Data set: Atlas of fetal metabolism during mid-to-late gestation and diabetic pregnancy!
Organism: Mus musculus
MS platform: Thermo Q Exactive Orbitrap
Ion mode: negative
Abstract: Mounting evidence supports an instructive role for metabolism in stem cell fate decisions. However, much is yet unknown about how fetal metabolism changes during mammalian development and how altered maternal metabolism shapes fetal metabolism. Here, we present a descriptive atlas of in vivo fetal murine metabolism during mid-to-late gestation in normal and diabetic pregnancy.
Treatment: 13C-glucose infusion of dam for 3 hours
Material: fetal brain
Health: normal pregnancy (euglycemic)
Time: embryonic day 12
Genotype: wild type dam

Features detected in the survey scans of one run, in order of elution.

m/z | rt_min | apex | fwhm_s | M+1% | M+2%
183.1376 | 1.63 | 1.6e5 | 12 | - | -
313.2371 | 1.63 | 1.6e5 | 20 | - | -
291.1233 | 1.63 | 1.6e5 | 26 | - | -
375.3100 | 1.63 | 1.3e5 | 29 | - | -
168.9879 | 1.63 | 1.3e5 | 15 | - | -
183.0285 | 1.63 | 1.3e5 | 106 | - | -
239.1281 | 1.63 | 1.2e5 | 15 | - | -
233.1537 | 1.63 | 1.2e5 | 35 | - | -
182.8959 | 1.63 | 1.1e5 | 60 | - | -
872.5940 | 1.63 | 1.1e5 | 41 | - | -
344.2797 | 1.63 | 1.1e5 | 21 | - | -
341.2692 | 1.63 | 8.1e4 | 17 | - | -
70.3168 | 1.63 | 7.4e4 | 21 | - | -
482.2520 | 1.67 | 1.9e5 | 29 | - | -
199.1326 | 1.67 | 1.8e5 | 18 | - | -
255.2061 | 1.67 | 1.7e5 | 20 | - | -
283.1914 | 1.67 | 1.6e5 | 26 | - | -
478.2918 | 1.67 | 1.6e5 | 24 | - | -
213.1484 | 1.67 | 1.5e5 | 15 | - | -
308.2223 | 1.67 | 1.2e5 | 18 | - | -
528.3072 | 1.67 | 1.2e5 | 18 | - | -
415.1383 | 1.67 | 1.2e5 | 33 | - | -
418.3161 | 1.67 | 1.1e5 | 32 | - | -
528.2705 | 1.67 | 9.5e4 | 26 | - | -
91.1758 | 1.67 | 8.9e4 | 27 | - | -
480.3081 | 1.72 | 1.8e5 | 23 | - | -
848.5950 | 1.72 | 1.7e5 | 41 | - | -
481.2444 | 1.72 | 1.4e5 | 32 | - | -
187.1325 | 1.72 | 1.2e5 | 27 | - | -
524.2965 | 1.72 | 1.2e5 | 18 | - | -
299.2215 | 1.72 | 1.1e5 | 15 | - | -
255.2616 | 1.72 | 1.0e5 | 20 | - | -
182.9542 | 1.72 | 9.3e4 | 24 | - | -
149.0228 | 1.72 | 7.5e4 | 24 | - | -
229.1435 | 1.72 | 6.4e4 | 33 | - | -
185.1168 | 1.77 | 2.0e5 | 18 | - | -
328.2482 | 1.77 | 1.9e5 | 18 | - | -
604.3232 | 1.77 | 1.7e5 | 18 | - | -
239.0913 | 1.77 | 1.4e5 | 18 | - | -
433.1487 | 1.77 | 1.3e5 | 15 | - | -
436.2817 | 1.77 | 1.0e5 | 18 | - | -
227.1277 | 1.77 | 1.0e5 | 21 | - | -
724.5238 | 1.77 | 5.6e4 | 21 | - | -
285.2058 | 1.83 | 1.9e5 | 20 | - | -
99.0435 | 1.83 | 1.5e5 | 15 | - | -
155.0697 | 1.83 | 1.2e5 | 18 | - | -
257.1383 | 1.83 | 9.6e4 | 24 | - | -
839.5601 | 1.83 | 8.7e4 | 18 | - | -
267.1135 | 1.83 | 8.3e4 | 27 | - | -
528.2915 | 1.83 | 8.2e4 | 12 | - | -
797.5569 | 1.83 | 6.9e4 | 15 | - | -
136.0388 | 1.87 | 1.8e5 | 12 | - | -
173.1169 | 1.87 | 1.7e5 | 15 | - | -
554.3070 | 1.87 | 1.1e5 | 12 | - | -
481.7463 | 1.87 | 7.5e4 | 12 | - | -
127.0749 | 1.92 | 1.9e5 | 12 | - | -
145.0854 | 1.92 | 1.5e5 | 12 | - | -
311.0760 | 1.92 | 1.2e5 | 12 | - | -
903.4595 | 1.92 | 1.0e5 | 15 | 120 | -
145.1218 | 1.92 | 9.4e4 | 12 | - | -
243.1225 | 1.92 | 7.0e4 | 18 | - | -
788.5142 | 1.92 | 5.2e4 | 21 | - | -
185.0804 | 1.97 | 2.1e5 | 12 | - | -
243.1590 | 1.97 | 2.1e5 | 12 | - | -
187.0961 | 1.97 | 1.9e5 | 18 | - | -
183.1013 | 1.97 | 1.7e5 | 15 | - | -
143.0697 | 1.97 | 1.5e5 | 56 | - | -
241.1434 | 1.97 | 1.5e5 | 24 | - | -
164.9765 | 1.97 | 1.4e5 | 12 | - | -
201.1119 | 1.97 | 1.3e5 | 15 | - | -
233.1018 | 1.97 | 1.2e5 | 12 | - | -
173.0804 | 1.97 | 1.2e5 | 15 | - | -
169.0855 | 1.97 | 1.2e5 | 27 | - | -
182.9901 | 1.97 | 1.2e5 | 116 | - | -
185.0264 | 1.97 | 8.1e4 | 12 | - | -
482.7543 | 1.97 | 7.0e4 | 21 | - | -
215.0912 | 1.97 | 6.3e4 | 25 | - | -
175.0961 | 1.97 | 6.2e4 | 12 | - | -
229.1071 | 1.97 | 6.1e4 | 18 | - | -
213.0760 | 1.97 | 6.1e4 | 18 | - | -
226.1075 | 1.97 | 5.9e4 | 25 | - | -
215.1275 | 1.97 | 5.4e4 | 18 | - | -
145.0491 | 2.02 | 1.3e5 | 89 | - | -
357.0604 | 2.02 | 1.3e5 | 9 | - | -
140.0701 | 2.02 | 1.1e5 | 56 | - | -
220.0636 | 2.02 | 1.1e5 | 25 | - | -
183.0298 | 2.02 | 9.3e4 | 18 | - | -
137.0229 | 2.02 | 7.8e4 | 19 | - | -
113.0227 | 2.02 | 6.8e4 | 48 | - | -
201.0755 | 2.02 | 6.4e4 | 68 | - | -
184.0600 | 2.07 | 8.1e4 | 97 | - | -
184.9868 | 2.07 | 4.5e4 | 41 | - | -
150.0545 | 2.07 | 3.8e4 | 19 | - | -
215.0550 | 2.07 | 3.7e4 | 48 | - | -
169.0127 | 2.07 | 3.5e4 | 16 | - | -
208.0272 | 2.07 | 3.4e4 | 19 | - | -
249.0872 | 2.07 | 3.4e4 | 13 | - | -
172.9899 | 2.13 | 1.3e5 | 16 | - | -
182.9557 | 2.13 | 7.9e4 | 29 | - | -
244.1178 | 2.13 | 3.4e4 | 38 | - | -
186.1121 | 2.18 | 1.8e5 | 60 | - | -
179.0101 | 2.18 | 1.3e5 | 22 | - | -
103.0749 | 2.18 | 5.4e4 | 22 | - | -
214.9868 | 2.18 | 4.2e4 | 19 | - | -
182.9443 | 2.18 | 2.3e4 | 16 | - | -
158.0807 | 2.23 | 6.5e4 | 51 | - | -
139.0055 | 2.23 | 6.3e4 | 79 | - | -
176.0450 | 2.23 | 2.5e4 | 16 | - | -
121.0172 | 2.28 | 1.8e5 | 38 | - | -
121.0384 | 2.28 | 1.8e5 | 19 | - | -
121.0081 | 2.28 | 1.6e5 | 13 | - | -
296.0811 | 2.28 | 1.2e5 | 38 | - | -
122.0142 | 2.28 | 5.9e4 | 25 | - | -
149.0263 | 2.28 | 3.9e4 | 35 | - | -
206.1384 | 2.28 | 2.6e4 | 16 | - | -
179.0545 | 2.28 | 2.6e4 | 89 | - | -
182.9543 | 2.34 | 9.5e4 | 51 | - | -
93.0330 | 2.34 | 7.4e4 | 41 | - | -
182.9937 | 2.34 | 4.3e4 | 51 | - | -
184.9510 | 2.34 | 3.4e4 | 92 | - | -
184.8930 | 2.34 | 3.4e4 | 64 | - | -
167.0522 | 2.34 | 2.1e4 | 41 | - | -
121.0206 | 2.39 | 1.9e5 | 28 | - | -
176.0372 | 2.39 | 1.7e5 | 41 | 10 | -
99.0436 | 2.39 | 1.1e5 | 41 | - | -
122.0350 | 2.39 | 4.7e4 | 32 | - | -
118.0394 | 2.39 | 4.4e4 | 13 | - | -
127.0497 | 2.39 | 3.6e4 | 38 | - | -
166.1097 | 2.39 | 3.2e4 | 82 | - | -
91.1757 | 2.39 | 3.0e4 | 16 | - | -
229.2070 | 2.39 | 2.9e4 | 19 | - | -
126.0545 | 2.39 | 2.9e4 | 44 | - | -
188.9850 | 2.44 | 1.3e5 | 16 | - | -
154.9969 | 2.44 | 1.1e5 | 19 | - | -
237.0903 | 2.44 | 9.8e4 | 78 | - | -
173.0342 | 2.44 | 5.3e4 | 38 | - | -
232.1177 | 2.44 | 5.1e4 | 51 | - | -
99.0072 | 2.44 | 4.9e4 | 54 | - | -
120.9895 | 2.44 | 4.3e4 | 38 | - | -
277.0585 | 2.44 | 3.2e4 | 22 | - | -
110.0232 | 2.44 | 2.7e4 | 248 | - | -
146.0265 | 2.44 | 2.3e4 | 32 | - | -
280.2342 | 2.44 | 1.9e4 | 13 | - | -
304.0773 | 2.44 | 1.8e4 | 28 | - | -
123.9007 | 2.50 | 6.3e4 | 41 | - | -
114.9350 | 2.50 | 5.3e4 | 35 | - | -
132.8662 | 2.50 | 5.1e4 | 32 | - | -
182.9801 | 2.50 | 2.3e4 | 92 | - | -
257.0770 | 2.50 | 2.3e4 | 28 | - | -
121.0752 | 2.50 | 2.2e4 | 25 | - | -
130.9294 | 2.55 | 7.0e4 | 28 | - | -
241.0818 | 2.55 | 5.9e4 | 32 | - | -
184.9665 | 2.55 | 5.2e4 | 38 | - | -
132.9277 | 2.55 | 3.9e4 | 19 | - | -
125.8987 | 2.55 | 3.6e4 | 29 | - | -
231.1339 | 2.55 | 3.3e4 | 45 | - | -
183.0648 | 2.55 | 2.8e4 | 25 | - | -
122.0230 | 2.55 | 2.5e4 | 57 | - | -
105.9344 | 2.60 | 4.4e4 | 38 | - | -
242.9817 | 2.60 | 2.6e4 | 41 | - | -
152.0338 | 2.60 | 1.9e4 | 98 | - | -
185.1168 | 2.60 | 1.8e4 | 19 | - | -
180.0323 | 2.65 | 5.5e4 | 101 | - | -
144.0650 | 2.65 | 4.9e4 | 51 | - | -
197.0214 | 2.65 | 3.3e4 | 25 | - | -
138.9860 | 2.65 | 2.7e4 | 174 | - | -
116.9328 | 2.65 | 2.6e4 | 29 | - | -
137.0340 | 2.65 | 2.4e4 | 91 | - | -
91.1758 | 2.65 | 2.0e4 | 31 | - | -
125.8975 | 2.65 | 2.0e4 | 19 | - | -
125.0339 | 2.71 | 2.2e5 | 38 | 14 | 8
121.0469 | 2.71 | 1.1e5 | 31 | - | -
151.0497 | 2.71 | 7.2e4 | 28 | - | -
188.9380 | 2.71 | 4.6e4 | 111 | - | -
377.1406 | 2.71 | 3.5e4 | 127 | - | -
343.0621 | 2.71 | 2.5e4 | 50 | - | -
312.0100 | 2.71 | 2.0e4 | 13 | - | -
208.9334 | 2.71 | 1.8e4 | 47 | - | -
138.0545 | 2.76 | 9.5e4 | 41 | - | -
122.9659 | 2.76 | 7.5e4 | 124 | - | -
217.1181 | 2.76 | 3.3e4 | 47 | - | -
187.1072 | 2.76 | 2.6e4 | 44 | - | -
161.0805 | 2.76 | 2.5e4 | 41 | - | -
140.9765 | 2.76 | 2.2e4 | 99 | - | -
121.0483 | 2.81 | 8.9e4 | 35 | - | -
177.0213 | 2.81 | 8.8e4 | 35 | - | -
113.0340 | 2.81 | 7.5e4 | 29 | - | -
192.0322 | 2.81 | 6.0e4 | 44 | - | -
136.0137 | 2.81 | 4.2e4 | 25 | - | -
272.0178 | 2.81 | 2.6e4 | 44 | - | -
215.0460 | 2.81 | 2.3e4 | 124 | - | -
153.9801 | 2.81 | 2.3e4 | 32 | - | -
204.9121 | 2.81 | 1.7e4 | 60 | - | -
307.1654 | 2.81 | 1.6e4 | 22 | - | -
266.0095 | 2.81 | 1.5e4 | 19 | - | -
115.0020 | 2.86 | 1.0e5 | 25 | - | -
199.0597 | 2.86 | 6.4e4 | 19 | - | -
155.0698 | 2.86 | 5.2e4 | 25 | - | -
255.0876 | 2.86 | 3.2e4 | 47 | - | -
166.0292 | 2.86 | 3.0e4 | 60 | - | -
151.0054 | 2.86 | 2.8e4 | 32 | - | -
290.0282 | 2.86 | 2.5e4 | 82 | - | -
201.0866 | 2.86 | 1.7e4 | 44 | - | -
262.1439 | 2.86 | 1.5e4 | 19 | - | -
217.0025 | 2.92 | 1.1e5 | 38 | - | -
160.0963 | 2.92 | 5.5e4 | 51 | - | -
230.1384 | 2.92 | 3.9e4 | 44 | - | -
89.0503 | 2.92 | 3.6e4 | 50 | - | -
119.0699 | 2.92 | 3.5e4 | 32 | - | -
294.1456 | 2.92 | 2.8e4 | 35 | - | -
151.0151 | 2.92 | 2.0e4 | 35 | - | -
232.1451 | 2.92 | 1.9e4 | 38 | - | -
162.0294 | 2.92 | 1.8e4 | 22 | - | -
758.4946 | 2.92 | 1.6e4 | 13 | - | -
763.5085 | 2.92 | 1.6e4 | 25 | - | -
172.0600 | 2.92 | 1.4e4 | 38 | - | -
182.9546 | 2.97 | 9.6e4 | 44 | - | -
133.9902 | 2.97 | 9.0e4 | 28 | - | -
138.0180 | 2.97 | 6.6e4 | 38 | - | -
186.1486 | 2.97 | 4.5e4 | 47 | - | -
292.1392 | 2.97 | 4.2e4 | 51 | - | -
243.1338 | 2.97 | 2.6e4 | 95 | - | -
158.0445 | 2.97 | 1.9e4 | 50 | - | -
280.1402 | 2.97 | 1.9e4 | 32 | - | -
376.1212 | 2.97 | 1.7e4 | 16 | - | -
739.5077 | 2.97 | 1.5e4 | 22 | - | -
145.0127 | 2.97 | 1.5e4 | 19 | - | -
215.1026 | 2.97 | 1.5e4 | 31 | - | -
136.9976 | 3.02 | 9.0e4 | 19 | - | -
223.0746 | 3.02 | 6.4e4 | 35 | - | -
197.9619 | 3.02 | 4.6e4 | 25 | - | -
252.0865 | 3.02 | 4.1e4 | 44 | - | -
290.0620 | 3.02 | 3.5e4 | 32 | - | -
263.0429 | 3.02 | 3.3e4 | 22 | - | -
704.3906 | 3.02 | 2.6e4 | 22 | - | -
162.0215 | 3.02 | 2.6e4 | 35 | - | -
255.0968 | 3.02 | 1.9e4 | 41 | - | -
160.9478 | 3.02 | 1.9e4 | 79 | - | -
255.2767 | 3.02 | 1.8e4 | 16 | - | -
198.0396 | 3.02 | 1.6e4 | 25 | - | -
720.8945 | 3.02 | 1.5e4 | 28 | - | -
867.5541 | 3.02 | 1.5e4 | 16 | - | -
315.1338 | 3.02 | 1.5e4 | 19 | - | -
314.1348 | 3.02 | 1.2e4 | 22 | - | -
204.0652 | 3.07 | 1.2e5 | 34 | 12 | -
446.1762 | 3.07 | 1.2e5 | 28 | 25 | -
227.0660 | 3.07 | 1.0e5 | 32 | 20 | -
254.0791 | 3.07 | 9.7e4 | 31 | - | -
218.9997 | 3.07 | 3.5e4 | 32 | - | -
111.0066 | 3.07 | 3.2e4 | 54 | - | -
436.1125 | 3.07 | 2.5e4 | 31 | - | -
184.8950 | 3.07 | 2.5e4 | 32 | - | -
182.9418 | 3.07 | 1.9e4 | 63 | - | -
136.0388 | 3.07 | 1.8e4 | 60 | - | -
224.0666 | 3.07 | 1.6e4 | 28 | - | -
218.1870 | 3.13 | 6.5e4 | 47 | - | -
445.1981 | 3.13 | 3.4e4 | 32 | - | -
136.9898 | 3.13 | 3.3e4 | 38 | - | -
188.1553 | 3.13 | 2.5e4 | 44 | - | -
207.0648 | 3.13 | 2.4e4 | 28 | - | -
281.0885 | 3.13 | 1.7e4 | 22 | - | -
171.0761 | 3.13 | 1.4e4 | 57 | - | -
163.0701 | 3.18 | 1.0e5 | 38 | 13 | -
218.0684 | 3.18 | 7.6e4 | 16 | - | -
218.1133 | 3.18 | 5.9e4 | 41 | - | -
154.0130 | 3.18 | 4.6e4 | 28 | - | -
218.1111 | 3.18 | 4.6e4 | 44 | - | -
256.0762 | 3.18 | 3.3e4 | 28 | - | -
215.0661 | 3.18 | 3.2e4 | 51 | - | -
238.0864 | 3.18 | 1.7e4 | 25 | - | -
179.0336 | 3.23 | 7.4e4 | 32 | - | -
146.0805 | 3.23 | 4.5e4 | 47 | - | -
182.9290 | 3.23 | 4.1e4 | 98 | - | -
182.0446 | 3.23 | 4.0e4 | 35 | - | -
137.9390 | 3.23 | 3.5e4 | 257 | - | -
321.0794 | 3.23 | 3.1e4 | 47 | - | -
162.0667 | 3.23 | 2.9e4 | 66 | - | -
182.9761 | 3.23 | 2.1e4 | 264 | - | -
256.0581 | 3.23 | 2.0e4 | 41 | - | -
86.0232 | 3.23 | 1.7e4 | 111 | - | -
208.0273 | 3.23 | 1.7e4 | 19 | - | -
307.1652 | 3.23 | 1.3e4 | 22 | - | -
163.0167 | 3.29 | 1.9e5 | 28 | - | -
392.0672 | 3.29 | 1.7e5 | 35 | 17 | -
218.1375 | 3.29 | 8.1e4 | 41 | - | -
142.9970 | 3.29 | 5.2e4 | 16 | - | -
218.0642 | 3.29 | 4.8e4 | 31 | - | -
218.0936 | 3.29 | 4.6e4 | 47 | - | -
456.2334 | 3.29 | 4.5e4 | 38 | - | -
218.0148 | 3.29 | 3.8e4 | 44 | - | -
136.0058 | 3.29 | 3.2e4 | 28 | - | -
382.1274 | 3.29 | 2.2e4 | 25 | - | -
218.0880 | 3.29 | 2.1e4 | 35 | - | -
112.0155 | 3.29 | 2.0e4 | 19 | - | -
100.0389 | 3.29 | 1.6e4 | 73 | - | -
254.6968 | 3.29 | 1.4e4 | 38 | - | -
228.9307 | 3.29 | 1.2e4 | 28 | - | -
322.0757 | 3.34 | 1.2e5 | 47 | - | -
400.0527 | 3.34 | 1.0e5 | 38 | 17 | -
218.0180 | 3.34 | 5.5e4 | 44 | - | -
132.0109 | 3.34 | 4.7e4 | 41 | - | -
218.1903 | 3.34 | 3.8e4 | 34 | - | -
151.0110 | 3.34 | 3.5e4 | 19 | - | -
212.0009 | 3.34 | 3.1e4 | 19 | - | -
139.0133 | 3.34 | 2.9e4 | 25 | - | -
399.0565 | 3.34 | 2.8e4 | 35 | - | -
451.1716 | 3.34 | 2.6e4 | 44 | - | -
219.0998 | 3.34 | 2.6e4 | 35 | - | -
462.1899 | 3.34 | 2.2e4 | 79 | - | -
218.1163 | 3.34 | 2.1e4 | 19 | - | -
459.1943 | 3.34 | 2.0e4 | 25 | - | -
244.0987 | 3.34 | 2.0e4 | 41 | - | -
322.1065 | 3.34 | 1.9e4 | 22 | - | -
355.0966 | 3.34 | 1.3e4 | 25 | - | -
240.0842 | 3.39 | 1.9e5 | 47 | 11 | -
73.0280 | 3.39 | 1.6e5 | 44 | - | -
200.0010 | 3.39 | 4.9e4 | 25 | - | -
266.0884 | 3.39 | 2.5e4 | 41 | - | -
411.0880 | 3.39 | 1.9e4 | 25 | - | -
312.0102 | 3.39 | 1.6e4 | 35 | - | -
235.9524 | 3.39 | 1.5e4 | 12 | - | -
182.9376 | 3.44 | 8.7e4 | 44 | - | -
429.1893 | 3.44 | 6.4e4 | 47 | - | -
262.0662 | 3.44 | 4.4e4 | 41 | - | -
180.0401 | 3.44 | 4.3e4 | 41 | - | -
236.0223 | 3.44 | 3.8e4 | 12 | - | -
221.0288 | 3.44 | 3.6e4 | 35 | - | -
184.9344 | 3.44 | 2.5e4 | 41 | - | -
210.0793 | 3.44 | 2.4e4 | 228 | - | -
440.1391 | 3.44 | 2.1e4 | 16 | - | -
188.0550 | 3.44 | 2.0e4 | 73 | - | -
153.0291 | 3.44 | 2.0e4 | 32 | - | -
166.0314 | 3.44 | 1.8e4 | 47 | - | -
121.0465 | 3.44 | 1.6e4 | 19 | - | -
165.0290 | 3.44 | 1.2e4 | 22 | - | -
133.0507 | 3.49 | 6.4e4 | 19 | - | -
124.9993 | 3.49 | 4.8e4 | 41 | - | -
121.0234 | 3.49 | 4.3e4 | 16 | - | -
166.0467 | 3.49 | 1.8e4 | 25 | - | -
165.0544 | 3.49 | 1.5e4 | 44 | - | -
104.9985 | 3.49 | 1.2e4 | 38 | - | -
218.0816 | 3.49 | 1.2e4 | 32 | - | -
256.0929 | 3.55 | 2.9e4 | 38 | - | -
362.9682 | 3.55 | 2.2e4 | 51 | - | -
121.0391 | 3.55 | 1.7e4 | 35 | - | -
344.1451 | 3.55 | 1.7e4 | 38 | - | -
394.0910 | 3.55 | 1.5e4 | 19 | - | -
199.1441 | 3.55 | 1.5e4 | 13 | - | -
164.0008 | 3.60 | 1.8e5 | 32 | - | -
408.1132 | 3.60 | 1.3e5 | 25 | 15 | -
182.9546 | 3.60 | 9.3e4 | 99 | - | -
210.9848 | 3.60 | 7.3e4 | 32 | - | -
88.0389 | 3.60 | 6.8e4 | 57 | - | -
400.0902 | 3.60 | 4.4e4 | 32 | - | -
110.9741 | 3.60 | 3.5e4 | 23 | - | -
133.0595 | 3.60 | 3.0e4 | 38 | - | -
416.0989 | 3.60 | 1.8e4 | 16 | - | -
138.9997 | 3.60 | 1.2e4 | 19 | - | -
164.9825 | 3.60 | 1.2e4 | 29 | - | -
385.1272 | 3.65 | 2.3e5 | 29 | 18 | 16
71.0123 | 3.65 | 1.1e5 | 67 | - | -
182.9551 | 3.65 | 9.0e4 | 117 | - | -
370.9537 | 3.65 | 4.0e4 | 32 | - | -
215.1275 | 3.65 | 3.6e4 | 70 | - | -
220.9349 | 3.65 | 3.2e4 | 121 | - | -
166.0107 | 3.65 | 3.1e4 | 16 | - | -
430.0946 | 3.65 | 2.0e4 | 13 | - | -
250.9774 | 3.65 | 1.9e4 | 23 | - | -
202.0709 | 3.65 | 1.8e4 | 38 | - | -
422.0725 | 3.65 | 1.8e4 | 16 | - | -
192.0772 | 3.65 | 1.5e4 | 26 | - | -
94.9759 | 3.65 | 1.3e4 | 26 | - | -
198.9529 | 3.71 | 8.5e4 | 226 | - | -
142.0494 | 3.71 | 7.5e4 | 60 | - | -
100.0025 | 3.71 | 6.5e4 | 22 | - | -
377.1043 | 3.71 | 3.4e4 | 26 | - | -
167.0160 | 3.71 | 2.6e4 | 45 | - | -
197.9565 | 3.71 | 2.4e4 | 124 | - | -
298.1050 | 3.71 | 1.4e4 | 22 | - | -
227.9910 | 3.71 | 1.4e4 | 16 | - | -
187.9985 | 3.76 | 4.7e4 | 38 | - | -
105.0452 | 3.76 | 3.6e4 | 29 | - | -
147.0647 | 3.76 | 3.2e4 | 51 | - | -
386.0385 | 3.76 | 2.6e4 | 19 | - | -
301.0712 | 3.76 | 2.2e4 | 16 | - | -
320.8941 | 3.76 | 1.7e4 | 48 | - | -
159.0284 | 3.76 | 1.6e4 | 16 | - | -
72.9916 | 3.82 | 4.4e4 | 38 | - | -
379.1706 | 3.82 | 2.9e4 | 19 | - | -
166.0452 | 3.82 | 2.4e4 | 54 | - | -
190.0167 | 3.82 | 1.7e4 | 22 | - | -
470.0072 | 3.82 | 1.7e4 | 44 | - | -
94.9912 | 3.82 | 1.7e4 | 70 | - | -
278.1234 | 3.82 | 1.4e4 | 26 | - | -
89.0126 | 3.87 | 2.2e5 | 13 | - | -
89.0001 | 3.87 | 1.6e5 | 13 | - | -
182.9346 | 3.87 | 1.2e5 | 45 | - | -
190.0706 | 3.87 | 1.2e5 | 51 | 22 | -
179.0578 | 3.87 | 3.7e4 | 38 | - | -
216.0865 | 3.87 | 2.8e4 | 67 | - | -
